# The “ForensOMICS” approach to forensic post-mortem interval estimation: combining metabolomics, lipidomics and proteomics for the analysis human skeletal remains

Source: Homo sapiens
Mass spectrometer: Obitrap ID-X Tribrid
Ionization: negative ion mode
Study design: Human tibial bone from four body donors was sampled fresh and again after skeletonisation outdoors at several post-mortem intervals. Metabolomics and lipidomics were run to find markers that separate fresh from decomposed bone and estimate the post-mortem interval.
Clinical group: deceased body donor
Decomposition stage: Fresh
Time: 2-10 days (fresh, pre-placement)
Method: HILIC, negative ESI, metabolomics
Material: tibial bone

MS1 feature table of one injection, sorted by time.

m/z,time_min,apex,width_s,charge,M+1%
739.537,1.92,5.2e4,6,1,65
589.447,1.92,5.0e4,8,-,-
607.457,1.92,4.9e4,10,-,-
623.432,1.92,4.7e4,4,-,-
433.010,1.92,4.6e4,12,-,-
659.103,1.92,4.6e4,4,-,-
643.400,1.92,4.5e4,4,-,-
410.160,1.92,4.4e4,6,-,-
447.062,1.93,2.1e5,6,1,35
625.451,1.93,1.6e5,5,1,42
542.376,1.93,8.1e4,15,-,-
511.078,1.93,7.8e4,4,-,-
510.234,1.93,7.7e4,5,1,29
617.389,1.93,7.3e4,5,1,41
455.140,1.93,6.3e4,5,-,-
590.335,1.93,5.6e4,6,-,-
601.448,1.93,5.4e4,8,-,-
481.263,1.93,5.0e4,10,-,-
503.189,1.93,4.5e4,6,-,-
389.253,1.94,1.0e5,8,1,23
665.389,1.95,2.0e5,5,1,40
479.228,1.95,1.2e5,7,-,-
631.404,1.95,1.0e5,5,1,50
481.200,1.95,1.0e5,5,1,33
445.294,1.95,7.8e4,9,-,-
497.026,1.95,6.1e4,9,-,-
624.476,1.95,6.0e4,6,-,-
389.075,1.95,5.9e4,4,-,-
405.248,1.95,5.1e4,3,-,-
371.064,1.96,2.4e5,6,1,26
567.280,1.96,5.9e4,7,-,-
653.385,1.96,5.2e4,5,-,-
755.358,1.96,4.9e4,5,-,-
591.461,1.96,4.4e4,9,-,-
763.449,1.97,1.2e5,7,1,55
687.371,1.97,9.5e4,4,1,48
403.193,1.97,5.1e4,6,-,-
359.206,1.97,4.4e4,8,-,-
719.424,1.98,1.9e5,6,1,41
582.339,1.98,1.2e5,9,-,-
645.419,1.98,1.1e5,8,1,31
423.159,1.98,8.0e4,5,-,-
523.254,1.98,7.7e4,6,-,-
667.401,1.98,7.0e4,7,-,-
635.432,1.98,6.9e4,5,1,43
733.553,1.98,6.6e4,5,-,-
553.329,1.98,5.5e4,8,1,50
507.029,1.98,5.4e4,15,1,42
559.134,1.98,4.8e4,7,-,-
695.511,1.98,4.3e4,8,-,-
439.352,1.99,1.8e5,6,1,39
637.488,1.99,1.8e5,8,1,50
785.558,1.99,1.0e5,7,1,56
751.574,1.99,9.0e4,8,-,-
435.294,1.99,7.7e4,7,-,-
807.475,1.99,7.5e4,6,-,-
469.156,1.99,7.4e4,7,-,-
604.351,1.99,6.7e4,10,-,-
617.460,1.99,5.7e4,4,-,-
593.476,1.99,5.6e4,11,-,-
584.433,1.99,5.4e4,4,-,-
611.147,2.00,1.4e5,7,1,32
701.387,2.00,1.3e5,5,1,38
433.216,2.00,8.9e4,11,-,-
424.176,2.00,6.1e4,5,-,-
441.189,2.00,5.8e4,11,-,-
397.156,2.00,5.0e4,5,-,-
815.109,2.00,4.8e4,5,-,-
491.147,2.00,4.8e4,7,-,-
769.374,2.00,4.5e4,4,-,-
709.471,2.00,4.2e4,4,-,-
543.160,2.01,2.5e5,7,1,26
355.188,2.01,1.6e5,7,1,24
452.276,2.01,1.3e5,6,1,28
524.249,2.01,1.1e5,5,1,37
521.081,2.01,1.1e5,6,1,46
853.600,2.01,8.7e4,10,1,59
679.135,2.01,8.5e4,5,1,37
638.335,2.01,8.1e4,7,1,37
459.148,2.01,7.7e4,5,-,-
659.423,2.01,7.0e4,4,-,-
709.527,2.01,6.9e4,9,1,51
637.448,2.01,5.3e4,7,-,-
747.122,2.01,4.9e4,7,-,-
605.130,2.01,4.7e4,5,-,-
683.431,2.01,4.6e4,8,-,-
405.226,2.01,4.5e4,5,-,-
437.165,2.01,4.3e4,5,-,-
417.209,2.02,2.3e5,6,1,37
373.201,2.02,1.9e5,9,-,-
723.466,2.02,9.9e4,18,1,57
741.476,2.02,6.9e4,20,-,-
456.342,2.02,5.6e4,6,-,-
537.143,2.02,5.4e4,7,-,-
625.433,2.02,4.8e4,4,-,-
752.577,2.02,4.8e4,8,-,-
852.589,2.02,4.8e4,21,-,-
485.067,2.02,4.6e4,5,-,-
603.464,2.02,4.5e4,8,-,-
743.513,2.02,4.3e4,5,-,-
527.357,2.03,9.7e4,12,1,36
585.096,2.03,9.6e4,5,1,60
749.481,2.03,6.3e4,8,-,-
355.284,2.03,5.6e4,11,-,-
744.605,2.03,4.9e4,7,-,-
382.206,2.03,4.7e4,4,-,-
741.586,2.03,4.7e4,16,-,-
608.354,2.03,4.4e4,6,-,-
413.252,2.04,1.5e5,8,1,31
478.292,2.04,8.5e4,6,-,-
909.210,2.04,4.5e4,4,-,-
875.226,2.05,7.6e4,4,-,-
504.280,2.05,6.2e4,9,-,-
490.264,2.05,5.6e4,3,-,-
510.983,2.05,4.4e4,12,-,-
469.282,2.06,2.3e5,5,1,21
596.999,2.06,2.2e5,5,1,14
651.503,2.06,1.3e5,11,1,54
387.216,2.06,1.2e5,12,-,-
480.274,2.06,8.6e4,8,1,29
765.589,2.06,8.6e4,7,1,36
524.998,2.06,8.0e4,5,-,-
889.241,2.06,7.4e4,5,1,28
701.481,2.06,7.2e4,6,1,37
483.271,2.06,5.2e4,5,-,-
723.542,2.06,5.1e4,8,-,-
494.287,2.06,4.6e4,11,-,-
513.305,2.07,1.3e5,9,1,28
653.483,2.07,1.0e5,6,1,42
627.500,2.07,1.0e5,16,-,-
463.341,2.07,8.6e4,5,1,34
446.347,2.07,7.6e4,8,-,-
682.997,2.07,7.1e4,5,-,-
728.987,2.07,4.2e4,5,-,-
457.183,2.08,9.9e4,5,-,-
557.334,2.08,9.4e4,6,1,36
632.000,2.08,8.3e4,7,-,-
805.552,2.08,5.7e4,5,1,62
891.222,2.08,5.5e4,5,-,-
597.302,2.08,5.1e4,5,-,-
603.500,2.08,4.6e4,7,-,-
389.196,2.09,2.4e5,5,1,20
1066.993,2.09,1.0e5,6,1,39
506.259,2.09,6.3e4,4,-,-
579.009,2.09,6.0e4,8,-,-
406.186,2.09,4.2e4,5,-,-
433.279,2.10,2.5e5,8,1,17
506.287,2.10,1.2e5,6,-,-
441.284,2.10,1.2e5,8,1,20
431.315,2.10,6.4e4,8,-,-
509.287,2.10,6.3e4,5,-,-
525.171,2.10,5.7e4,6,-,-
628.503,2.10,4.9e4,13,-,-
520.303,2.10,4.5e4,5,-,-
501.204,2.10,4.3e4,4,-,-
642.004,2.11,1.1e5,5,-,-
664.417,2.12,1.1e5,8,-,-
407.255,2.12,9.4e4,7,1,28
482.293,2.12,6.9e4,9,-,-
701.555,2.12,5.6e4,11,-,-
629.515,2.13,1.5e5,15,1,43
467.300,2.13,8.3e4,8,-,-
737.482,2.13,7.8e4,17,1,53
596.380,2.13,5.7e4,10,-,-
586.402,2.14,4.4e4,9,-,-
455.204,2.14,4.4e4,12,-,-
665.422,2.15,5.2e4,10,-,-
369.263,2.15,4.6e4,6,-,-
391.224,2.15,2.2e5,5,1,23
553.372,2.15,2.1e5,11,1,32
395.261,2.15,1.5e5,7,1,26
360.310,2.15,9.6e4,6,-,-
559.383,2.15,8.7e4,6,1,32
713.478,2.15,8.0e4,17,1,45
743.601,2.15,7.3e4,16,-,-
569.367,2.15,6.4e4,13,-,-
543.352,2.15,5.1e4,11,1,40
697.991,2.15,4.8e4,6,-,-
405.240,2.15,4.8e4,12,-,-
595.383,2.15,4.7e4,9,-,-
545.367,2.15,4.4e4,8,-,-
725.482,2.16,2.4e5,12,1,45
415.316,2.16,2.4e5,5,1,25
579.388,2.16,2.3e5,8,1,39
616.985,2.16,1.8e5,6,1,18
667.440,2.16,1.7e5,16,1,43
662.991,2.16,1.3e5,6,1,22
439.305,2.16,6.5e4,8,-,-
439.270,2.16,6.0e4,5,-,-
709.450,2.16,5.2e4,17,-,-
352.284,2.16,4.2e4,7,-,-
588.329,2.17,2.0e5,6,1,31
417.239,2.17,9.1e4,5,1,33
514.891,2.17,6.5e4,22,-,-
557.367,2.17,6.0e4,8,-,-
483.297,2.17,5.3e4,11,-,-
571.383,2.18,1.1e5,9,1,40
693.455,2.18,8.4e4,30,1,52
685.451,2.18,6.2e4,15,1,55
791.566,2.18,5.3e4,5,1,55
373.044,2.19,2.2e5,8,1,26
529.373,2.19,1.6e5,10,-,-
659.115,2.19,1.3e5,6,1,55
597.398,2.19,1.1e5,9,1,56
585.398,2.19,1.1e5,9,-,-
649.011,2.19,7.7e4,4,-,-
743.491,2.19,7.5e4,16,-,-
606.300,2.19,7.2e4,5,-,-
712.469,2.19,6.2e4,22,-,-
583.383,2.19,5.4e4,10,-,-
515.357,2.19,5.3e4,8,-,-
721.451,2.19,5.1e4,7,-,-
751.497,2.20,1.1e5,13,1,56
446.904,2.20,8.8e4,20,-,-
393.248,2.20,7.8e4,5,-,-
613.393,2.20,7.4e4,7,1,37
583.117,2.20,6.8e4,6,-,-
755.528,2.20,6.5e4,8,1,39
651.473,2.20,4.4e4,6,-,-
416.336,2.20,4.2e4,6,-,-
447.310,2.21,1.0e5,6,1,32
745.506,2.21,6.3e4,8,1,68
375.165,2.21,5.4e4,5,-,-
541.372,2.22,2.0e5,11,-,-
465.320,2.22,1.8e5,9,1,35
711.466,2.22,1.2e5,20,-,-
632.316,2.22,9.2e4,6,-,-
395.242,2.22,7.8e4,6,-,-
599.413,2.22,5.6e4,9,1,54
700.303,2.22,4.2e4,7,-,-
567.388,2.23,2.1e5,9,1,34
727.497,2.23,2.0e5,16,-,-
357.299,2.23,1.4e5,9,-,-
627.409,2.23,7.7e4,13,-,-
666.982,2.23,6.3e4,7,-,-
412.121,2.23,6.0e4,17,-,-
624.991,2.23,5.2e4,4,-,-
744.492,2.23,5.0e4,17,-,-
717.420,2.23,4.5e4,5,-,-
609.471,2.23,4.2e4,19,-,-
730.998,2.24,1.9e5,7,1,22
378.917,2.24,1.1e5,20,-,-
559.344,2.24,1.0e5,22,-,-
421.297,2.24,1.0e5,25,1,28
715.003,2.25,2.1e5,5,1,20
411.310,2.25,1.7e5,8,1,26
476.276,2.25,1.4e5,7,1,39
409.261,2.25,4.3e4,6,-,-
483.331,2.26,2.3e5,6,1,33
430.352,2.26,1.7e5,13,1,31
526.313,2.26,1.7e5,6,1,28
429.284,2.26,1.6e5,7,1,24
445.258,2.26,1.2e5,13,1,37
473.307,2.26,1.1e5,11,1,33
728.500,2.26,1.0e5,16,-,-
543.387,2.26,8.3e4,7,1,37
636.385,2.26,7.0e4,6,1,44
380.271,2.26,4.6e4,13,-,-
550.349,2.26,4.5e4,12,-,-
409.276,2.26,4.3e4,8,-,-
455.299,2.28,1.6e5,6,1,29
495.331,2.28,8.6e4,12,1,36
719.475,2.28,4.8e4,13,-,-
509.332,2.28,4.8e4,4,-,-
428.315,2.29,9.3e4,5,1,36
576.365,2.29,6.6e4,5,1,32
552.328,2.29,6.5e4,7,1,58
380.315,2.29,5.8e4,5,-,-
773.445,2.29,4.8e4,6,1,57
560.346,2.29,4.5e4,33,-,-
569.403,2.30,1.6e5,6,1,32
437.325,2.30,1.4e5,6,1,34
641.425,2.30,1.4e5,6,1,33
517.298,2.30,5.4e4,15,-,-
353.268,2.30,5.2e4,5,-,-
865.601,2.31,1.6e5,8,1,52
881.595,2.31,8.9e4,9,-,-
871.610,2.31,5.5e4,9,-,-
891.616,2.32,1.1e5,8,-,-
432.367,2.32,7.4e4,16,1,32
883.610,2.32,7.2e4,16,-,-
590.344,2.32,6.8e4,7,-,-
591.348,2.32,4.3e4,8,-,-
522.318,2.33,1.5e5,6,1,32
582.407,2.33,1.1e5,12,-,-
707.471,2.34,1.6e5,19,-,-
665.353,2.34,7.7e4,6,1,37
511.302,2.34,6.5e4,6,-,-
733.487,2.34,6.4e4,9,1,53
631.531,2.34,5.1e4,5,-,-
368.315,2.34,4.3e4,5,-,-
524.297,2.35,2.1e5,9,1,31
507.119,2.35,1.1e5,6,1,33
739.497,2.35,1.0e5,21,1,49
463.341,2.35,6.6e4,8,-,-
892.620,2.35,6.2e4,6,-,-
869.594,2.35,5.3e4,14,-,-
509.347,2.36,1.2e5,9,1,28
841.601,2.36,9.9e4,8,1,56
450.261,2.36,9.8e4,6,-,-
441.320,2.36,8.7e4,9,1,31
909.626,2.36,5.3e4,15,1,56
530.369,2.37,8.9e4,26,-,-
708.474,2.37,7.4e4,16,-,-
394.331,2.38,1.2e5,6,1,25
444.331,2.38,1.1e5,5,1,32
681.294,2.38,7.9e4,5,1,36
1049.002,2.38,5.1e4,6,-,-
718.415,2.38,5.0e4,8,-,-
907.611,2.38,4.8e4,25,-,-
744.290,2.39,2.5e5,8,-,-
653.403,2.39,1.8e5,6,1,43
457.315,2.39,1.4e5,7,1,34
812.277,2.39,1.3e5,7,1,40
657.380,2.39,8.6e4,5,-,-
598.287,2.39,7.4e4,8,1,44
531.303,2.39,4.5e4,7,-,-
655.364,2.39,4.3e4,7,1,54
470.347,2.40,2.0e5,6,1,26
660.279,2.40,1.0e5,8,1,30
806.260,2.40,8.7e4,7,-,-
691.396,2.40,8.6e4,8,1,53
691.438,2.40,5.0e4,6,-,-
750.246,2.40,4.5e4,9,-,-
467.336,2.41,2.4e5,11,-,-
592.291,2.41,1.8e5,6,1,27
1103.646,2.41,1.2e5,5,1,69
733.134,2.41,8.8e4,7,1,73
682.258,2.41,7.1e4,9,1,39
666.275,2.41,6.8e4,7,-,-
880.264,2.41,6.0e4,9,1,39
874.247,2.41,5.9e4,6,-,-
530.300,2.42,1.7e5,6,-,-
557.319,2.42,1.0e5,6,1,27
692.447,2.42,8.7e4,6,-,-
657.136,2.42,8.5e4,5,1,57
1171.633,2.42,7.5e4,4,1,61
532.298,2.42,6.5e4,7,-,-
425.325,2.42,6.1e4,8,-,-
741.513,2.42,6.0e4,8,1,53
624.290,2.42,4.5e4,4,-,-
625.305,2.42,4.4e4,7,-,-
670.286,2.43,1.8e5,6,1,31
738.273,2.43,1.1e5,7,1,35
879.617,2.43,1.0e5,11,1,60
745.294,2.43,9.1e4,6,-,-
654.308,2.43,4.3e4,5,-,-
443.347,2.44,1.2e5,5,1,25
543.897,2.44,9.2e4,3,-,-
536.795,2.44,8.5e4,3,-,-
1129.661,2.44,6.1e4,5,1,64
861.568,2.44,4.2e4,20,-,-
1061.674,2.45,1.9e5,5,1,69
631.440,2.45,1.8e5,6,1,41
493.068,2.45,1.0e5,8,1,45
721.487,2.45,9.0e4,18,1,48
556.315,2.45,8.3e4,6,-,-
1087.690,2.45,5.3e4,4,-,-
361.273,2.46,8.0e4,11,1,32
767.528,2.46,5.8e4,14,1,62
799.001,2.46,4.8e4,4,-,-
488.282,2.47,2.2e5,5,1,31
702.318,2.47,2.2e5,6,1,31
371.219,2.47,1.3e5,4,-,-
618.307,2.47,7.1e4,6,-,-
696.302,2.47,6.0e4,6,-,-
520.264,2.47,5.9e4,5,-,-
838.293,2.47,5.0e4,8,-,-
686.295,2.47,4.3e4,6,-,-
764.289,2.47,4.2e4,5,-,-
749.591,2.48,2.4e5,4,1,62
783.559,2.48,2.2e5,6,1,53
867.616,2.48,1.9e5,11,1,47
506.323,2.48,9.9e4,6,-,-
770.305,2.48,9.8e4,6,1,31
637.430,2.48,8.2e4,7,1,41
855.615,2.48,7.8e4,7,1,43
697.448,2.48,7.4e4,6,-,-
403.156,2.48,7.1e4,4,-,-
672.473,2.48,5.5e4,3,-,-
773.484,2.48,5.0e4,5,-,-
817.543,2.48,4.5e4,12,-,-
686.427,2.48,4.2e4,12,-,-
707.544,2.49,1.6e5,5,1,49
823.554,2.49,1.0e5,8,1,56
602.368,2.49,1.0e5,5,1,56
607.471,2.49,8.8e4,2,1,41
826.573,2.49,7.2e4,7,-,-
894.636,2.49,6.6e4,13,-,-
891.523,2.49,6.2e4,4,-,-
369.084,2.49,5.6e4,21,-,-
742.475,2.49,5.3e4,6,-,-
451.341,2.49,4.9e4,6,-,-
367.242,2.50,2.0e5,5,1,23
353.141,2.50,2.0e5,3,-,-
657.456,2.50,1.9e5,5,1,39
394.261,2.50,1.8e5,5,-,-
592.359,2.50,1.6e5,6,-,-
469.351,2.50,1.5e5,5,-,-
625.429,2.50,1.4e5,6,1,47
